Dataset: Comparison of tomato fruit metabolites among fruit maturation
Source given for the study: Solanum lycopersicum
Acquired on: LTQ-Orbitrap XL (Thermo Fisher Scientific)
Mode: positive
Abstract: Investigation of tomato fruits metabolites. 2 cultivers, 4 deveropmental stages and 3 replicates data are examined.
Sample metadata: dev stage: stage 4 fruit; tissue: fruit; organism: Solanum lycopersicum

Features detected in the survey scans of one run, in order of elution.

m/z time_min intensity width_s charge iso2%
577.914 5.57 5.0e4 7 3 -
189.067 5.59 1.2e5 6 - -
578.078 5.59 6.7e4 27 - -
577.967 5.59 4.8e4 23 - -
578.198 5.61 5.2e4 8 - -
205.091 5.63 4.4e5 8 - -
557.234 5.63 5.5e4 9 - -
199.308 5.63 4.9e4 26 - -
205.087 5.65 2.0e5 12 - -
577.898 5.65 5.1e4 14 - -
198.521 5.65 4.8e4 21 - -
188.080 5.67 1.1e5 22 - -
578.185 5.67 5.8e4 8 - -
463.106 5.67 5.3e4 20 - -
132.081 5.68 1.0e5 21 - -
189.077 5.68 7.3e4 12 - -
189.078 5.68 7.3e4 17 - -
170.060 5.68 6.4e4 9 - -
577.986 5.68 6.0e4 14 - -
305.022 5.68 5.6e4 21 - -
578.035 5.68 5.2e4 31 - -
407.171 5.68 4.3e4 22 - -
206.094 5.70 3.2e5 12 1 -
159.092 5.70 2.5e5 17 - -
144.081 5.70 1.9e5 17 - -
199.318 5.70 1.0e5 9 - -
327.104 5.70 8.8e4 7 - -
578.015 5.70 7.0e4 22 - -
578.157 5.70 6.6e4 9 - -
447.134 5.70 5.9e4 19 - -
449.228 5.70 5.8e4 12 - -
221.092 5.70 4.6e4 20 - -
667.197 5.70 4.5e4 15 - -
467.239 5.70 4.0e4 21 - -
189.068 5.72 1.4e5 15 - -
327.090 5.72 1.2e5 15 - -
577.945 5.72 8.7e4 10 - -
578.062 5.72 8.0e4 10 - -
577.995 5.72 7.1e4 10 - -
445.104 5.72 5.5e4 14 - -
